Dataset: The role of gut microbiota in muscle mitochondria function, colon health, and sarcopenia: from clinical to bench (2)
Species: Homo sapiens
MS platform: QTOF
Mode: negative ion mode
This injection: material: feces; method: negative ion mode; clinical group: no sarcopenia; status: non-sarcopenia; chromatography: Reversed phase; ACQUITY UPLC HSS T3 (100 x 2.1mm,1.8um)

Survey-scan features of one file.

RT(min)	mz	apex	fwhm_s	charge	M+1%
12.10	469.028	5.2e3	2	-	-
12.10	194.989	2.4e3	3	-	-
12.10	445.253	2.4e3	3	1	19
12.10	527.256	1.3e3	2	-	-
12.11	281.248	1.1e4	5	1	16
12.12	118.918	4.0e4	2	-	-
12.12	102.924	2.0e3	2	-	-
12.12	381.007	1.3e3	2	-	-
12.13	283.028	2.9e3	2	-	-
12.13	393.276	2.1e3	2	-	-
12.14	201.025	2.7e4	3	1	13
12.14	343.036	1.0e4	2	1	33
12.14	299.005	3.9e3	8	-	-
12.14	441.016	1.5e3	3	1	24
12.15	359.014	1.7e4	3	1	17
12.15	501.025	1.6e3	2	1	41
12.16	378.983	4.6e3	4	1	20
12.16	517.002	4.2e3	3	1	24
12.16	456.994	2.9e3	6	1	15
12.16	173.013	8.2e3	6	1	5
12.16	690.968	4.3e3	2	1	16
12.17	217.003	1.7e5	6	1	3
12.17	374.992	6.4e4	3	1	6
12.17	532.980	1.6e4	3	1	11
12.17	550.952	3.4e3	3	1	14
12.17	614.983	2.6e3	4	1	21
12.17	220.995	1.9e3	6	-	-
12.17	708.940	1.4e3	3	-	-
12.18	234.975	1.6e4	6	1	6
12.18	392.964	7.0e3	4	1	14
12.18	410.937	3.6e3	3	1	14
12.22	980.013	2.2e3	13	-	-
12.23	210.931	1.4e3	8	-	-
12.29	219.978	2.6e3	12	-	-
12.31	146.966	1.4e3	5	-	-
12.33	192.958	3.0e3	9	-	-
12.35	134.894	4.3e3	11	-	-
12.36	219.848	3.1e3	2	-	-
12.36	257.819	3.1e3	2	-	-
12.36	255.821	3.0e3	2	-	-
12.36	153.868	3.0e3	9	-	-
12.36	155.865	2.1e3	9	-	-
12.37	164.837	4.7e3	5	-	-
12.37	136.892	1.4e3	9	-	-
12.37	170.885	1.3e3	13	-	-
12.38	197.808	3.9e4	19	-	-
12.38	195.811	3.3e4	6	-	-
12.38	99.926	1.9e4	12	1	10
12.38	199.805	1.7e4	5	-	-
12.38	160.842	1.5e4	19	1	2
12.38	201.802	2.6e3	20	-	-
12.39	116.929	1.3e5	10	-	-
12.39	117.929	9.7e3	11	-	-
12.39	114.934	3.7e3	10	-	-
12.39	118.927	2.6e3	11	-	-
12.41	209.949	4.5e3	5	1	15
12.41	222.952	1.6e3	14	-	-
12.42	243.899	2.6e3	5	-	-
12.42	225.926	2.1e3	14	-	-
12.45	217.003	2.7e3	13	-	-
12.55	221.849	2.5e3	19	-	-
12.57	219.851	3.1e3	17	-	-
12.60	141.868	1.9e3	13	-	-
12.65	197.903	1.5e3	38	-	-
12.70	151.887	1.3e3	24	-	-
12.71	194.928	7.1e3	24	-	-
12.72	292.895	2.7e3	17	-	-
12.73	216.909	4.2e3	20	-	-
12.73	330.842	1.9e3	16	-	-
12.75	96.961	8.5e5	18	-	-
12.75	79.958	3.5e4	16	-	-
12.75	97.960	3.7e3	18	-	-
12.75	98.957	2.3e4	16	-	-
12.75	232.874	3.1e3	18	-	-
12.77	254.949	1.9e3	22	-	-
12.78	81.954	1.7e3	16	-	-
12.82	167.882	1.5e3	32	-	-
12.83	254.856	2.2e3	25	-	-
12.84	247.839	4.3e3	23	-	-
12.88	210.900	1.8e3	44	-	-
